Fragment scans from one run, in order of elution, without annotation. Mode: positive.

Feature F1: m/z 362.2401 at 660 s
90.977 / 0.285;
105.033 / 0.012;
158.963 / 0.277;
159.970 / 0.017;
163.084 / 0.011;
226.950 / 0.292;
268.300 / 0.012;
317.778 / 0.011;
360.351 / 0.018;
362.241 / 1.000

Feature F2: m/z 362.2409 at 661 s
90.977 / 0.077;
99.060 / 0.008;
158.964 / 0.141;
226.951 / 0.178;
233.129 / 0.010;
243.102 / 0.010;
255.133 / 0.007;
268.295 / 0.011;
360.360 / 0.021;
362.241 / 1.000

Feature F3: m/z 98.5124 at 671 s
77.999 / 0.099;
79.000 / 0.037;
86.009 / 0.042;
87.006 / 0.905;
88.007 / 0.042;
89.965 / 0.031;
90.947 / 0.226;
94.888 / 0.032;
96.010 / 1.000;
97.009 / 0.239

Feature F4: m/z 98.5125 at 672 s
74.956 / 0.036;
79.000 / 0.040;
86.009 / 0.071;
87.005 / 0.786;
88.006 / 0.040;
89.002 / 0.033;
90.949 / 0.037;
93.985 / 0.046;
96.010 / 1.000;
97.011 / 0.122

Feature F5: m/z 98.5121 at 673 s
77.999 / 0.021;
82.997 / 0.076;
87.005 / 1.000;
87.053 / 0.026;
88.952 / 0.026;
90.946 / 0.081;
96.010 / 0.654;
97.009 / 0.163

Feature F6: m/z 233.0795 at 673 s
149.945 / 0.053;
162.894 / 0.051;
188.923 / 0.112;
193.933 / 0.100;
209.054 / 0.051;
211.925 / 0.063;
211.943 / 0.100;
221.885 / 0.050;
230.932 / 0.050;
233.079 / 1.000

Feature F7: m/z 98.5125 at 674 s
77.999 / 0.145;
86.008 / 0.134;
86.945 / 0.052;
87.005 / 0.934;
88.005 / 0.068;
90.949 / 0.222;
93.960 / 0.101;
95.013 / 0.096;
96.010 / 1.000;
97.008 / 0.050

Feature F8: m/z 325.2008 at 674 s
105.032 / 0.112;
226.872 / 0.115;
226.892 / 0.122;
253.873 / 0.105;
262.880 / 0.105;
280.886 / 0.206;
283.287 / 0.122;
290.886 / 0.128;
292.915 / 0.108;
325.198 / 1.000

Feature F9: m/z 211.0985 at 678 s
84.939 / 0.057;
102.944 / 0.057;
105.035 / 0.282;
131.093 / 0.059;
149.061 / 1.000;
150.059 / 0.087;
170.912 / 0.164;
175.931 / 0.059;
188.928 / 0.144;
193.926 / 0.057

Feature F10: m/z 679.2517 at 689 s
128.025 / 0.087;
233.077 / 0.149;
336.188 / 0.087;
337.106 / 0.599;
338.108 / 0.187;
365.135 / 1.000;
366.140 / 0.271;
367.157 / 0.098;
512.718 / 0.100;
611.177 / 0.114

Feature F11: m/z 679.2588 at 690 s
319.080 / 0.068;
337.103 / 0.453;
338.105 / 0.218;
365.133 / 1.000;
366.136 / 0.237;
367.150 / 0.094;
377.046 / 0.080;
392.938 / 0.051;
574.768 / 0.094;
610.950 / 0.063

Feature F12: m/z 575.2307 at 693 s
140.999 / 0.054;
181.044 / 0.059;
259.096 / 0.102;
261.111 / 0.290;
337.102 / 1.000;
338.104 / 0.076;
365.135 / 0.519;
366.145 / 0.061;
443.255 / 0.061;
530.764 / 0.061

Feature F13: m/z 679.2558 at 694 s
207.964 / 0.075;
253.014 / 0.073;
337.103 / 0.619;
338.109 / 0.193;
365.134 / 1.000;
366.139 / 0.156;
367.144 / 0.111;
467.939 / 0.066;
584.753 / 0.086;
626.358 / 0.070

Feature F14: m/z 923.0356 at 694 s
229.921 / 0.153;
247.933 / 0.243;
321.928 / 0.351;
341.932 / 0.179;
563.972 / 0.160;
565.964 / 0.253;
675.980 / 0.229;
677.973 / 0.448;
789.988 / 1.000;
790.989 / 0.167

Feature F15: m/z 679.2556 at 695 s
105.030 / 0.104;
106.044 / 0.079;
280.887 / 0.095;
337.105 / 1.000;
338.074 / 0.081;
338.110 / 0.229;
365.084 / 0.093;
365.137 / 0.963;
366.135 / 0.199;
367.147 / 0.109

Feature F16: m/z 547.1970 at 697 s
115.966 / 0.074;
233.076 / 0.159;
234.080 / 0.043;
245.931 / 0.039;
337.106 / 1.000;
338.080 / 0.044;
338.109 / 0.185;
339.109 / 0.048;
418.805 / 0.041;
526.999 / 0.045

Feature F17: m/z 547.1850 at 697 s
105.037 / 0.043;
233.079 / 0.152;
234.963 / 0.044;
337.105 / 1.000;
338.107 / 0.162;
339.100 / 0.044;
374.046 / 0.060;
412.804 / 0.043;
477.301 / 0.053;
509.904 / 0.041

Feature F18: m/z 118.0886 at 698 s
93.964 / 0.076;
99.078 / 0.054;
101.061 / 0.066;
105.019 / 0.062;
118.087 / 1.000

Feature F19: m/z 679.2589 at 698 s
212.986 / 0.092;
337.073 / 0.187;
337.105 / 0.683;
338.109 / 0.144;
365.136 / 1.000;
366.144 / 0.329;
544.653 / 0.086;
599.706 / 0.086;
635.421 / 0.086;
637.825 / 0.098

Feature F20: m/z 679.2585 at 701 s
105.034 / 0.052;
267.057 / 0.051;
337.105 / 0.281;
338.106 / 0.082;
353.828 / 0.054;
365.137 / 1.000;
366.091 / 0.063;
366.138 / 0.231;
456.976 / 0.052;
609.955 / 0.052

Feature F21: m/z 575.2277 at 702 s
83.023 / 0.101;
233.076 / 0.104;
261.112 / 0.562;
337.104 / 1.000;
338.102 / 0.297;
365.136 / 0.908;
366.137 / 0.210;
367.135 / 0.109;
443.318 / 0.095;
444.258 / 0.095

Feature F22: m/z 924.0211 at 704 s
247.931 / 0.036;
250.915 / 0.019;
321.929 / 0.046;
339.940 / 0.019;
433.940 / 0.020;
453.954 / 0.030;
565.964 / 0.037;
677.977 / 0.079;
789.986 / 0.127;
922.010 / 1.000

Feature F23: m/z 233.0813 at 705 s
105.035 / 1.000;
176.111 / 0.219;
188.925 / 0.292;
193.933 / 0.190;
194.942 / 0.190;
201.933 / 0.212;
203.911 / 0.212;
209.064 / 0.350;
211.942 / 0.372;
215.022 / 0.336

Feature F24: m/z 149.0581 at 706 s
84.961 / 0.009;
89.060 / 0.009;
105.034 / 0.286;
132.009 / 0.027;
135.106 / 0.024;
149.060 / 1.000

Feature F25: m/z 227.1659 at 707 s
105.034 / 0.758;
149.061 / 1.000;
150.981 / 0.152;
163.937 / 0.197;
179.002 / 0.126;
179.985 / 0.119;
181.952 / 0.165;
204.967 / 0.139;
209.149 / 0.155;
211.099 / 0.177

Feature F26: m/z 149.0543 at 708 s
82.913 / 0.096;
95.048 / 0.195;
105.004 / 0.092;
105.034 / 1.000;
140.946 / 0.099

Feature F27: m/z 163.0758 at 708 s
84.961 / 0.071;
99.945 / 0.064;
105.035 / 0.709;
115.965 / 0.062;
116.970 / 0.106;
117.982 / 0.058;
126.027 / 0.058;
129.963 / 0.062;
145.026 / 0.064;
163.077 / 1.000

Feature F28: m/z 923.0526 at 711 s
247.930 / 0.177;
321.932 / 0.365;
433.938 / 0.115;
453.953 / 0.165;
565.964 / 0.269;
657.981 / 0.143;
677.976 / 1.000;
678.976 / 0.144;
789.989 / 0.815;
790.988 / 0.230

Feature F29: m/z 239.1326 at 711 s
105.033 / 0.725;
117.095 / 0.084;
163.076 / 1.000;
164.074 / 0.130;
168.916 / 0.127;
188.926 / 0.150;
211.948 / 0.120;
226.912 / 0.084;
234.936 / 0.092;
239.130 / 0.191

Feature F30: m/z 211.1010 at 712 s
81.069 / 0.031;
89.060 / 0.035;
95.051 / 0.045;
105.033 / 0.393;
149.059 / 1.000;
150.062 / 0.129;
165.138 / 0.029;
181.037 / 0.028;
190.904 / 0.037;
199.052 / 0.035

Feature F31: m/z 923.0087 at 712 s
247.933 / 0.134;
250.912 / 0.066;
319.933 / 0.080;
321.929 / 0.092;
545.953 / 0.071;
565.969 / 0.162;
677.979 / 0.273;
789.991 / 0.494;
790.999 / 0.097;
923.013 / 1.000

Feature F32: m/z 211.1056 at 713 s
105.034 / 0.521;
105.095 / 0.019;
123.084 / 0.031;
149.060 / 1.000;
150.063 / 0.136;
170.005 / 0.019;
175.099 / 0.023;
188.911 / 0.019;
195.121 / 0.023;
207.951 / 0.028

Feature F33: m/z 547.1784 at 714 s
143.101 / 0.027;
233.079 / 0.203;
305.134 / 0.025;
337.105 / 1.000;
338.111 / 0.151;
339.112 / 0.043;
469.054 / 0.032;
491.027 / 0.034;
492.928 / 0.026;
532.721 / 0.028

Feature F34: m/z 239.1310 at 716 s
105.035 / 0.747;
117.090 / 0.081;
123.042 / 0.069;
163.076 / 1.000;
164.083 / 0.197;
170.910 / 0.084;
193.931 / 0.103;
197.010 / 0.088;
209.019 / 0.084;
232.930 / 0.109

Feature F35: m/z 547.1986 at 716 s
105.040 / 0.030;
149.068 / 0.029;
233.080 / 0.178;
283.022 / 0.029;
337.105 / 1.000;
337.924 / 0.027;
338.107 / 0.141;
339.118 / 0.027;
469.779 / 0.032;
501.798 / 0.027

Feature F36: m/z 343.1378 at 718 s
105.034 / 0.213;
163.076 / 1.000;
164.080 / 0.103;
245.074 / 0.035;
268.020 / 0.041;
271.237 / 0.052;
286.898 / 0.042;
302.885 / 0.047;
304.852 / 0.037;
341.207 / 0.039

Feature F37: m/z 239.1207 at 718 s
105.034 / 0.300;
117.090 / 0.083;
151.032 / 0.043;
163.046 / 0.081;
163.075 / 1.000;
164.083 / 0.105;
169.929 / 0.067;
196.961 / 0.046;
206.925 / 0.045;
211.944 / 0.063

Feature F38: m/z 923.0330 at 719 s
229.927 / 0.169;
247.933 / 0.363;
250.915 / 0.212;
321.930 / 0.231;
433.939 / 0.356;
453.953 / 0.163;
565.966 / 0.519;
677.978 / 0.523;
678.986 / 0.157;
789.988 / 1.000

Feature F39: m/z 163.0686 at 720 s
100.992 / 0.093;
105.032 / 1.000;
113.041 / 0.135;
117.977 / 0.294;
129.979 / 0.100;
135.976 / 0.120;
139.983 / 0.062;
159.011 / 0.073

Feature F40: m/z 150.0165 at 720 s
96.053 / 0.072;
104.009 / 0.057;
105.034 / 1.000;
106.037 / 0.152;
112.073 / 0.098;
126.969 / 0.049;
131.962 / 0.062;
134.094 / 0.077;
135.105 / 0.054;
150.013 / 0.090

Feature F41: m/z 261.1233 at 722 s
107.040 / 0.718;
123.965 / 0.625;
143.873 / 0.593;
207.136 / 0.531;
229.116 / 0.906;
244.200 / 0.843;
244.961 / 1.000

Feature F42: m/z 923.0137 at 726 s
245.937 / 0.086;
246.924 / 0.088;
299.929 / 0.083;
321.932 / 0.130;
453.951 / 0.098;
565.965 / 0.169;
677.976 / 0.471;
789.989 / 0.514;
790.997 / 0.109;
923.010 / 1.000

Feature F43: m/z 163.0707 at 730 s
77.042 / 0.054;
84.047 / 0.111;
105.034 / 1.000;
116.963 / 0.054;
139.986 / 0.171

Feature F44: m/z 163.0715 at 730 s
105.012 / 0.180;
105.034 / 1.000;
108.962 / 0.164;
117.976 / 0.180;
119.974 / 0.219;
138.989 / 0.227;
160.079 / 0.203

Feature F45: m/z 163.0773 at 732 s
77.039 / 0.098;
83.047 / 0.091;
105.035 / 0.842;
117.980 / 0.195;
131.049 / 0.077;
143.031 / 0.088;
160.070 / 0.108;
163.076 / 1.000

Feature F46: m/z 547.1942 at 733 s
232.883 / 0.029;
233.079 / 0.164;
234.078 / 0.027;
263.106 / 0.029;
321.060 / 0.027;
337.050 / 0.031;
337.105 / 1.000;
338.105 / 0.166;
339.095 / 0.035;
463.021 / 0.027

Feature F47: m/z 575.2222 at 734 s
261.111 / 0.463;
337.063 / 0.071;
337.103 / 1.000;
339.117 / 0.106;
365.133 / 0.685;
366.141 / 0.340;
444.797 / 0.074;
465.724 / 0.079;
503.761 / 0.081;
570.781 / 0.074

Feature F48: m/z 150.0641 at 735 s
77.039 / 0.037;
105.033 / 1.000;
106.023 / 0.044;
126.065 / 0.053;
131.092 / 0.071;
131.999 / 0.048;
135.103 / 0.106;
150.063 / 0.644

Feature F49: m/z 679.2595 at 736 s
149.060 / 0.047;
163.067 / 0.056;
337.106 / 0.946;
338.109 / 0.209;
339.099 / 0.049;
365.136 / 1.000;
365.711 / 0.068;
366.136 / 0.296;
367.150 / 0.086;
650.752 / 0.067

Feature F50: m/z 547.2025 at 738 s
134.820 / 0.028;
149.017 / 0.033;
149.058 / 0.023;
233.081 / 0.180;
334.098 / 0.038;
337.105 / 1.000;
338.107 / 0.174;
403.992 / 0.030;
455.904 / 0.025;
486.402 / 0.025

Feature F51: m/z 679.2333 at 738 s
160.988 / 0.044;
213.984 / 0.044;
307.129 / 0.055;
337.103 / 0.633;
338.100 / 0.127;
365.137 / 1.000;
366.142 / 0.273;
506.805 / 0.051;
545.798 / 0.049;
575.378 / 0.046

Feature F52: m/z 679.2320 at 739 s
337.106 / 0.653;
338.115 / 0.169;
365.135 / 1.000;
366.142 / 0.303;
367.146 / 0.077;
368.147 / 0.057;
416.056 / 0.047;
482.992 / 0.054;
484.386 / 0.051;
559.274 / 0.051

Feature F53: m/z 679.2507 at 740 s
267.020 / 0.037;
337.106 / 0.420;
338.111 / 0.070;
364.949 / 0.036;
365.081 / 0.072;
365.137 / 1.000;
366.135 / 0.262;
412.025 / 0.033;
472.893 / 0.032;
491.701 / 0.032

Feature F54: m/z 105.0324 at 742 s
77.038 / 0.139;
78.040 / 0.054;
96.013 / 0.168;
105.033 / 1.000

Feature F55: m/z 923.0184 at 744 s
247.932 / 0.157;
256.962 / 0.063;
259.940 / 0.063;
339.941 / 0.076;
433.946 / 0.108;
453.948 / 0.076;
565.962 / 0.218;
677.972 / 0.282;
789.990 / 0.438;
923.009 / 1.000

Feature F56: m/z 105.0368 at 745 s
77.041 / 0.155;
95.048 / 0.173;
105.034 / 1.000

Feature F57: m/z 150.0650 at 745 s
77.041 / 0.070;
105.033 / 1.000;
106.034 / 0.118;
126.975 / 0.144;
132.012 / 0.179;
135.108 / 0.170;
150.062 / 0.707

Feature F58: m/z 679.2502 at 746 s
149.063 / 0.042;
154.932 / 0.042;
243.102 / 0.060;
337.105 / 0.364;
337.158 / 0.047;
338.109 / 0.071;
365.135 / 1.000;
366.137 / 0.103;
391.859 / 0.050;
428.170 / 0.045

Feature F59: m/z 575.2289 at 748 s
77.971 / 0.099;
127.151 / 0.058;
233.073 / 0.132;
261.108 / 0.406;
262.107 / 0.112;
265.142 / 0.062;
337.106 / 1.000;
338.106 / 0.230;
365.137 / 0.594;
366.138 / 0.280

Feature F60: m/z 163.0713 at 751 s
99.043 / 0.049;
105.033 / 0.606;
106.032 / 0.046;
106.982 / 0.060;
117.979 / 0.163;
128.023 / 0.083;
139.979 / 0.060;
163.074 / 1.000

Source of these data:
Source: Homo sapiens
Mass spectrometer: maXis
Material: feces
Project: Danone fermentation study
Tags: fecal, fermentation, fermented foods
